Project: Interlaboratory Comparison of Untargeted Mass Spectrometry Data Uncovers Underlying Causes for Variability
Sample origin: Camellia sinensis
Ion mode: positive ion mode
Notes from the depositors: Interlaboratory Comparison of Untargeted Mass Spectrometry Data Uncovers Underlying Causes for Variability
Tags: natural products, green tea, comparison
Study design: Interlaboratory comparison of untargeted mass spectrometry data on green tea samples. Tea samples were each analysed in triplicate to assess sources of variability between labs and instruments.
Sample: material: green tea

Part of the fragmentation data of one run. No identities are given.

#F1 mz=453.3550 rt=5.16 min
109.1029[140],
123.1194[177],
135.1154[182],
137.0614[131],
149.1326[217],
161.1329[160],
175.1477[219],
189.1647[332],
217.1578[325],
289.1804[550],
303.1945[132],
357.2417[144],
407.3307[754],
408.3320[244],
435.3248[1000],
436.3275[365],
437.3045[514],
438.3073[186]

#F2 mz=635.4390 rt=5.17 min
135.1158[107],
189.1641[153],
191.1792[310],
209.1880[128],
219.1761[110],
247.1709[143],
421.3461[107],
437.3406[262],
438.3437[123],
439.3580[191],
455.3532[709],
456.3557[220],
457.3621[166],
473.3632[1000],
474.3660[477],
617.4005[677],
618.4106[285]

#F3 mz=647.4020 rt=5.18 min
453.3368[973],
454.3394[340],
455.3434[56],
469.3302[27],
471.3462[33],
485.3237[22],
487.3424[1000],
488.3456[290],
489.3479[34]

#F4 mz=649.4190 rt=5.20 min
454.3401[31],
469.3317[26],
487.3421[1000],
488.3459[341],
489.3480[68],
631.3829[89],
632.3895[42]

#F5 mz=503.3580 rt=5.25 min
175.1483[224],
191.1796[147],
201.1281[144],
231.1371[181],
235.1337[136],
235.1671[118],
259.1337[164],
277.1434[592],
278.1457[135],
421.3074[128],
439.3221[97],
449.3027[203],
467.3154[472],
468.3166[166],
485.2810[106],
485.3246[1000],
486.3292[362],
487.3316[102]

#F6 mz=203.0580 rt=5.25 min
81.0706[299],
93.0710[139],
95.0862[512],
105.0704[264],
107.0863[414],
109.1016[384],
119.0862[403],
121.1012[253],
123.1185[151],
133.1017[325],
145.1020[188],
146.1052[199],
147.1175[1000],
148.1205[200],
149.0237[173],
161.0241[189],
161.1335[324],
175.1478[174]

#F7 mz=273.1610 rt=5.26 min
123.0429[515],
133.1031[575],
137.0606[1000],
177.0919[713],
193.9307[584],
257.1519[919]

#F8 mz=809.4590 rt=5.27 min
439.3573[1000],
440.3602[349],
441.3637[59],
457.3680[53],
458.3715[23],
633.3987[133],
634.4033[61]

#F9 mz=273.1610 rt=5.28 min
81.0708[170],
107.0860[93],
119.0851[108],
123.0424[107],
133.1015[111],
137.0602[368],
145.0652[312],
145.1013[94],
159.1157[122],
163.0750[181],
175.0741[174],
177.0920[1000],
178.0927[150],
215.1057[107],
231.1339[108],
257.1513[402],
257.1919[106],
258.1518[122]

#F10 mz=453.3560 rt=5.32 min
123.1171[220],
149.1331[240],
175.1484[284],
177.1636[185],
189.1639[428],
191.1785[164],
217.1598[361],
221.1525[127],
231.1737[185],
235.1695[862],
236.1727[200],
241.1951[148],
389.3170[157],
407.3299[619],
408.3328[181],
435.3246[1000],
436.2545[151],
436.3293[279]

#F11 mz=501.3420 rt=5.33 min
121.1033[242],
173.1317[343],
187.1493[350],
189.1605[245],
205.1610[661],
217.1570[289],
223.1700[490],
233.1535[389],
251.1651[589],
437.3052[1000],
438.3106[386],
439.3178[720],
465.3029[297],
467.3169[446],
468.3111[276],
483.3096[610],
484.3182[239],
485.3220[461]

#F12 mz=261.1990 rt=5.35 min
117.0705[28],
131.0500[128],
137.0609[226],
138.0637[23],
145.0655[161],
146.0694[20],
151.0762[42],
159.0810[77],
163.0762[1000],
164.0796[122],
173.0967[65],
177.0919[917],
178.0950[122],
187.1113[33],
189.0551[25],
191.1071[208],
192.1107[27],
229.1590[85]

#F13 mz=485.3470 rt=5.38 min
187.1487[38],
189.1645[65],
215.1439[52],
233.1539[157],
237.1487[72],
243.1388[39],
261.1492[88],
319.1906[247],
320.1932[52],
421.3090[36],
431.2955[38],
449.3048[121],
450.3101[39],
455.3157[158],
456.3198[50],
467.3153[1000],
468.3196[345],
469.3221[66]

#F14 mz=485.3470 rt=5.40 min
173.1333[32],
187.1485[43],
189.1646[72],
215.1440[56],
233.1541[193],
234.1577[33],
237.1493[86],
243.1384[39],
261.1492[99],
319.1909[31],
431.2955[49],
449.3054[112],
450.3075[40],
455.3157[167],
456.3193[58],
467.3162[1000],
468.3192[354],
469.3235[69]

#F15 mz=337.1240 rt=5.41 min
161.0243[39],
203.0711[1000],
203.1113[21],
204.0746[130],
283.0607[630],
284.0638[93],
295.0606[56]

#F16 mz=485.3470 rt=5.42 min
189.1648[64],
215.1431[62],
233.1542[173],
237.1485[95],
243.1383[44],
261.1484[104],
319.1910[63],
403.3008[44],
421.3084[60],
431.2941[65],
439.3225[68],
449.3047[163],
451.3188[91],
455.3149[166],
456.3163[55],
467.3162[1000],
468.3178[391],
469.3276[200]

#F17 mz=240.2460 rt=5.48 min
67.0528[52],
95.0856[82],
109.1032[68],
137.0568[112],
157.1034[65],
160.9920[191],
163.1462[61],
165.0721[59],
171.0570[58],
173.1321[64],
183.1755[261],
198.1045[63],
211.0710[60],
223.0763[116],
224.1822[79],
225.1168[52],
225.1824[1000],
226.1851[146]

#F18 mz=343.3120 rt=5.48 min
107.0498[310],
123.0446[68],
163.0406[30],
175.1121[46],
205.0865[110],
206.0899[28],
219.1013[77],
240.2326[1000],
241.0852[64],
241.2360[186],
269.0805[50],
286.0804[53],
287.0823[32],
297.1489[141],
303.2138[188],
304.2174[31],
313.0701[89],
325.1399[33]

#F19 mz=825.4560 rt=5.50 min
141.0188[234],
159.0296[247],
177.0402[192],
189.1647[86],
207.1747[70],
261.1860[74],
317.0506[162],
329.2472[60],
335.0610[107],
353.0716[140],
397.3102[138],
409.3465[230],
410.3495[75],
437.3420[954],
438.3457[342],
455.3524[1000],
456.3558[343],
613.3740[110]

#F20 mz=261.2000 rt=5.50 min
117.0702[20],
131.0501[132],
137.0607[257],
138.0640[24],
145.0658[129],
151.0760[25],
159.0812[47],
163.0764[1000],
163.1135[44],
164.0798[115],
173.0972[45],
177.0920[648],
177.1301[21],
178.0950[83],
187.1121[23],
191.1077[92],
229.1588[64]

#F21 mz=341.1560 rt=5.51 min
123.0443[165],
137.0601[42],
163.0388[35],
175.1121[470],
176.1159[49],
177.0554[48],
187.0931[32],
231.1013[63],
240.2321[554],
241.2352[81],
257.0817[41],
267.0650[59],
285.0754[258],
286.0772[38],
302.2125[82],
303.2145[1000],
304.2176[112],
323.1255[45]

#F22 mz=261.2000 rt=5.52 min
117.0705[21],
131.0501[128],
137.0606[261],
138.0634[23],
145.0658[138],
151.0759[28],
159.0812[50],
163.0764[1000],
163.1129[29],
164.0793[115],
173.0971[47],
177.0918[660],
178.0950[86],
187.1124[23],
191.1074[98],
229.1586[67]

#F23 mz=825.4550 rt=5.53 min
141.0192[254],
159.0294[259],
177.0400[208],
207.1750[67],
261.1852[81],
317.0512[172],
335.0616[105],
353.0727[142],
397.3104[162],
409.3462[277],
410.3502[94],
437.3414[941],
438.3453[315],
453.3369[68],
454.3394[128],
455.3522[1000],
456.3549[362],
613.3737[116]

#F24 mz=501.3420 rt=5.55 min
179.1413[196],
233.1548[134],
252.1962[165],
313.1789[275],
314.1811[123],
331.1883[214],
419.2948[453],
437.3015[316],
447.2869[499],
448.2932[164],
465.3000[894],
466.3032[232],
483.3109[1000],
484.3120[461],
485.3124[168]

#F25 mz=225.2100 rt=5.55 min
61.0404[30],
83.0863[106],
93.0691[33],
100.1128[1000],
101.1163[76],
143.1187[274],
144.1212[27],
165.0557[94]

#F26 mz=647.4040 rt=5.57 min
453.3367[1000],
453.3983[21],
454.3402[352],
455.3430[63],
471.3466[34],
487.3424[23]

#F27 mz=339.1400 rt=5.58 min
109.0999[50],
137.0605[373],
163.0759[78],
207.0635[48],
240.2325[434],
281.1227[50],
283.0603[1000],
284.0509[50],
284.0650[134],
285.0398[201],
285.0716[82],
297.1888[49],
309.1114[232],
310.1179[60],
321.1122[236],
322.1187[49],
323.1240[77],
325.1801[78]

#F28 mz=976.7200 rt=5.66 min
371.1473[28],
487.3419[742],
488.3458[1000],
489.3483[726],
490.1515[20],
490.3464[173],
491.3316[21],
509.1402[30],
703.3019[33],
781.3488[21],
879.3402[31],
882.3527[31]

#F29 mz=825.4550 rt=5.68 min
85.0288[152],
141.0189[267],
159.0297[271],
177.0400[366],
207.1740[81],
261.0611[232],
317.0505[74],
335.0615[184],
353.0721[350],
397.3109[125],
409.3463[238],
410.3493[67],
437.3411[1000],
438.3436[350],
454.3363[86],
455.3511[905],
456.3541[332],
613.3730[86]

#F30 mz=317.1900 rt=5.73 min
137.0600[357],
179.0709[220],
217.0841[1000],
244.0978[238],
286.1427[526],
303.1027[173]

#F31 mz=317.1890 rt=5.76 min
81.0701[182],
107.0860[191],
109.1008[210],
121.1002[245],
133.1037[225],
137.0614[1000],
138.0644[185],
149.0995[207],
151.1099[162],
167.0341[169],
179.0709[837],
217.0831[710],
233.0469[335],
286.1423[177],
299.2055[407],
301.1804[170],
301.2177[230],
303.2308[184]

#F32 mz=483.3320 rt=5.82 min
203.1439[54],
231.1382[25],
233.1538[31],
261.1490[42],
301.1807[30],
319.1911[1000],
319.2440[41],
320.1946[213],
321.1975[31],
401.2841[26],
419.2950[93],
420.2988[32],
423.2525[23],
437.3050[41],
447.2899[77],
448.2924[28],
465.3004[302],
466.3037[102]

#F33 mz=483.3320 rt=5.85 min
203.1433[51],
231.1378[27],
233.1544[34],
261.1499[39],
301.1798[30],
319.1911[1000],
319.2433[36],
320.1947[213],
321.1975[29],
401.2831[23],
419.2944[96],
420.2975[34],
437.3049[42],
447.2895[80],
448.2943[27],
465.3006[310],
466.3038[108],
467.3070[23]

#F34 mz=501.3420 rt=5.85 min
189.1643[349],
203.1431[258],
217.1600[261],
221.1535[513],
235.1694[134],
249.1489[940],
250.1529[174],
319.1914[221],
419.2927[325],
437.3051[1000],
438.3082[262],
447.2900[206],
465.2992[626],
466.3026[204],
467.3159[167],
483.3101[952],
484.3118[306],
485.3262[135]

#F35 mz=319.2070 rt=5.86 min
107.0839[119],
119.0859[178],
123.0458[239],
137.0593[136],
147.0822[138],
149.0980[149],
161.0972[129],
189.0901[120],
199.1113[209],
234.0474[135],
237.1647[148],
255.1751[1000],
256.1803[169],
267.0644[150],
273.1836[222],
283.1721[149],
301.1800[763],
301.2151[176]

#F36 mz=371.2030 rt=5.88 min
107.0498[104],
137.0603[549],
138.0647[51],
163.0765[466],
164.0802[53],
167.0716[428],
177.0911[115],
191.1052[49],
193.0868[1000],
194.0902[126],
201.0192[70],
203.1060[55],
207.1015[282],
217.1232[368],
218.1281[65],
219.0298[51],
247.1342[61],
355.1022[47]

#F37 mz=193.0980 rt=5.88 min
71.9520[89],
93.0706[77],
95.0862[82],
105.0709[250],
109.1039[73],
113.9637[169],
115.0552[82],
133.0652[503],
133.1028[131],
135.0447[247],
138.0670[1000],
147.1161[90],
151.0566[180],
161.0607[746],
162.0619[103],
165.0727[70],
178.0685[75],
182.1070[113]

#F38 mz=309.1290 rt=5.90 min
107.0497[36],
121.0655[65],
131.0499[70],
147.0451[868],
147.0798[21],
148.0484[82],
189.0556[87],
225.0918[1000],
226.0952[176]

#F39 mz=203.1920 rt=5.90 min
81.0703[116],
95.0865[282],
105.0708[416],
107.0869[138],
109.1024[203],
119.0870[395],
121.1020[143],
123.1185[88],
133.1018[384],
141.0393[70],
145.1015[62],
147.1175[1000],
148.1227[102],
149.0264[85],
160.1244[72],
161.1338[296],
175.1498[108],
187.1483[84]

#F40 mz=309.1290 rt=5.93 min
107.0501[53],
119.0502[87],
121.0288[25],
121.0642[73],
131.0488[84],
131.0870[38],
137.0605[23],
145.0662[23],
147.0448[913],
148.0489[88],
149.0235[36],
157.1011[35],
189.0553[85],
215.0675[22],
225.0916[1000],
226.0945[171],
266.1548[29],
281.1147[37]

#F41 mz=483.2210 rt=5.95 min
137.0608[272],
163.0759[178],
175.1489[218],
189.1648[133],
205.1599[279],
219.1744[140],
223.1695[425],
233.1539[132],
235.1692[211],
251.1649[279],
287.2014[160],
363.1579[195],
405.3161[130],
423.1779[483],
423.3258[202],
441.3367[1000],
451.3201[296],
469.3308[402]

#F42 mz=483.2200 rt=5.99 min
137.0604[615],
159.0426[168],
163.0762[386],
175.1479[67],
177.0918[108],
217.1232[213],
233.1530[95],
319.1895[158],
341.1761[179],
363.1574[400],
364.1614[101],
423.1783[1000],
424.1828[244],
441.3323[79],
451.3193[70],
465.2987[80],
469.3280[97]

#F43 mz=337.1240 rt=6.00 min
137.0240[55],
137.0610[140],
147.0448[131],
163.0766[129],
173.0969[402],
177.0552[160],
177.0916[75],
217.1232[90],
239.0712[94],
255.1015[311],
267.0636[69],
281.1176[770],
282.1203[143],
283.0607[109],
291.1006[64],
295.0605[158],
309.1124[1000],
310.1153[241]

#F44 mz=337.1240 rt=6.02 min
131.0503[64],
147.0451[442],
151.0398[51],
151.0761[87],
161.0604[53],
173.0970[425],
175.0761[68],
177.0555[514],
178.0588[52],
223.0757[131],
229.0869[107],
245.0810[61],
255.1023[1000],
256.1055[162],
281.1177[183],
309.1119[238],
311.1268[72],
321.1124[84]

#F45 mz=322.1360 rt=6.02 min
123.0444[49],
147.0444[28],
173.0965[38],
189.0915[117],
213.0918[30],
266.0578[79],
267.0649[87],
269.0467[36],
279.0657[1000],
280.0693[198],
281.0737[31],
293.0803[46],
295.1323[26],
305.1164[32],
307.0971[371],
308.1006[85]

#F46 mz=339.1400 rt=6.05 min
123.0446[153],
135.0452[96],
139.0396[148],
147.0448[441],
163.0396[133],
173.0969[198],
177.0555[529],
177.0920[180],
201.0914[87],
203.0701[136],
223.0764[149],
229.0862[486],
255.1019[1000],
256.1051[182],
311.1282[413],
312.1319[93],
321.1120[491],
322.1161[109]

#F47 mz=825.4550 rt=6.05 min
141.0192[224],
159.0279[137],
177.0409[134],
261.0602[62],
317.0520[116],
335.0597[75],
353.0735[93],
397.3097[81],
409.3448[76],
425.3430[86],
437.3406[690],
438.3430[214],
454.3387[190],
455.1280[80],
455.3520[1000],
456.3553[334],
457.3650[57],
613.3837[94]

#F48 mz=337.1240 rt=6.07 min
107.0495[118],
147.0454[478],
153.0556[166],
173.0974[103],
177.0549[480],
177.0936[111],
179.0727[142],
203.0686[149],
223.0772[120],
229.0866[140],
255.1021[1000],
256.1041[137],
281.1177[141],
295.1311[129],
297.1676[227],
309.1120[303],
311.1302[139],
321.1121[233]

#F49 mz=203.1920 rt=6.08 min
81.0706[279],
93.0705[89],
95.0859[466],
105.0707[433],
107.0862[326],
109.1022[456],
119.0859[472],
121.1010[214],
123.1169[129],
133.1019[473],
134.1047[81],
135.1172[99],
147.1173[1000],
148.1213[123],
149.0244[88],
159.1175[72],
161.1334[444],
175.1503[181]

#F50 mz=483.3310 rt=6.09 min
159.1165[74],
173.1330[77],
215.1419[83],
261.1491[107],
305.1744[91],
401.2827[128],
419.2942[181],
421.3097[111],
423.2863[77],
425.2690[98],
429.2801[105],
441.2993[152],
447.2883[529],
448.2917[198],
455.3145[87],
465.2992[1000],
466.3032[404],
467.3151[163]

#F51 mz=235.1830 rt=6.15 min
69.0340[66],
81.0700[20],
107.0853[23],
109.0653[24],
109.1018[42],
123.1179[29],
125.0968[380],
126.0997[36],
137.0968[782],
138.0998[90],
151.1127[759],
152.1156[85],
179.1074[1000],
180.1100[127],
217.1594[36]

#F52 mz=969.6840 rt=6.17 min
485.3353[1000],
485.5163[21],
486.3305[499],
487.3346[127]

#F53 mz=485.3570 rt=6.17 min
215.1434[366],
233.1541[436],
261.1491[577],
421.3101[949],
422.3133[325],
439.3203[434],
467.3155[1000],
468.3191[329]

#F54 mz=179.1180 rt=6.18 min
69.0338[158],
81.0711[32],
98.9624[34],
105.0711[21],
109.0655[59],
109.1013[36],
123.0816[23],
123.1173[74],
133.1020[26],
137.0603[27],
151.1127[1000],
152.1160[144]

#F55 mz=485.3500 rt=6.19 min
215.1438[373],
233.1545[457],
261.1492[733],
421.3103[859],
439.3209[409],
467.3154[1000],
468.3202[337],
469.3293[303]

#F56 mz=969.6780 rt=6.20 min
485.3267[1000],
485.3919[36],
486.3303[323],
487.3393[180],
488.3443[37]

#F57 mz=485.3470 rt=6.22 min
215.1429[355],
233.1532[328],
261.1488[429],
421.3105[901],
439.3218[384],
467.3145[1000],
468.3187[390]

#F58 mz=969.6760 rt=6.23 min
485.3268[1000],
486.3302[363],
487.3376[187],
488.3392[34]

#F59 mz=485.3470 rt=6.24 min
233.1528[220],
261.1484[242],
421.3095[639],
422.3148[206],
439.3212[262],
449.3048[239],
467.3159[1000],
468.3179[340],
469.3281[221]

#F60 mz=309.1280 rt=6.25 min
149.0242[39],
239.0707[44],
263.1064[29],
266.0587[24],
267.0645[47],
281.1177[633],
282.1209[125],
293.0815[1000],
293.1308[30],
294.0846[451],
295.0872[61]

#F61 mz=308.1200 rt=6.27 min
281.1175[202],
282.1197[38],
292.0741[27],
293.0812[1000],
293.1306[31],
294.0844[212],
295.0869[28]

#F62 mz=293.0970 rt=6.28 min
81.0705[85],
107.0860[69],
109.1015[66],
119.0858[93],
121.1023[99],
135.1160[96],
147.1153[67],
151.1076[65],
153.0546[128],
171.1110[55],
177.0916[615],
178.0948[1000],
179.0982[98],
265.0851[156],
274.1922[98],
275.1985[206],
277.0852[73],
277.2188[67]

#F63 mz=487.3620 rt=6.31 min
125.0984[285],
137.0604[656],
175.1486[406],
177.0541[482],
189.1648[264],
235.1741[248],
255.1352[243],
261.1486[309],
315.1590[397],
329.2094[304],
333.1761[231],
333.2117[213],
423.3191[219],
441.3419[301],
451.3249[400],
468.3183[427],
469.3282[1000],
473.2296[252]

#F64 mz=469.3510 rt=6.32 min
135.1166[136],
137.0606[143],
161.1338[108],
177.0540[119],
189.0910[134],
201.1653[134],
237.1516[170],
275.1682[128],
284.2384[179],
321.1132[117],
405.3182[113],
406.3225[110],
433.3093[362],
434.3136[135],
439.3201[109],
451.3194[1000],
452.3214[346],
453.3235[146]

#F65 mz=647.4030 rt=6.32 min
137.0636[80],
177.0929[145],
189.0925[378],
297.1127[436],
309.1122[214],
321.1126[127],
325.1087[83],
337.0958[85],
337.1133[169],
363.1254[204],
429.1309[80],
453.3360[1000],
454.3398[355],
511.2108[380],
512.2127[90],
539.2036[807],
540.2107[278],
631.2319[100]

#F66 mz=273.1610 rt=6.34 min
107.0856[158],
119.0870[153],
121.1018[157],
137.0596[224],
147.1168[220],
151.0759[283],
159.1182[164],
173.1307[162],
177.0907[648],
189.0907[1000],
190.0967[293],
191.1059[238],
203.1068[657],
217.1237[356],
229.1943[312],
231.1385[252],
257.1885[167]

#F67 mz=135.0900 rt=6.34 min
79.0545[206],
91.0551[831],
92.0595[96],
93.0710[61],
94.0416[260],
105.0710[357],
106.0741[48],
107.0494[160],
107.0862[1000],
108.0900[108],
115.0547[651],
116.0588[80],
117.0707[559],
118.0755[76],
120.0575[43],
122.0373[775],
123.0412[50],
133.0644[45]

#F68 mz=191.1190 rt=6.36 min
121.0656[77],
131.0853[85],
135.0461[68],
135.1177[32],
137.0600[53],
138.0674[78],
144.0589[36],
145.0644[53],
147.0808[33],
149.0601[79],
151.0758[377],
159.0814[172],
160.0895[1000],
161.0609[45],
161.0944[192],
176.0834[219],
177.0869[37],
178.0625[54]

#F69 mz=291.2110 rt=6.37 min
151.0762[159],
160.0892[57],
176.0834[289],
177.0877[56],
191.1075[1000],
192.1106[139],
273.1852[62]

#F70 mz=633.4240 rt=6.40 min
471.3477[1000],
471.4146[21],
472.3506[347],
473.3531[59]

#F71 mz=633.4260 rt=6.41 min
471.3513[1000],
472.3509[442],
473.3534[73]

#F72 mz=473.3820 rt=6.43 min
189.1635[242],
191.1786[1000],
201.1644[253],
219.1743[246],
235.1691[378],
247.1688[345],
437.3412[267],
455.3500[547]

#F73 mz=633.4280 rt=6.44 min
471.3477[1000],
471.4148[23],
472.3505[327],
473.3533[56],
615.3888[49],
616.3919[20]

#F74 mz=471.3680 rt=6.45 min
137.0619[399],
189.1639[750],
191.1818[840],
217.1589[504],
235.1695[1000],
263.1635[510],
317.2133[598],
407.3268[503],
425.3415[764],
453.3335[931],
455.3554[483]
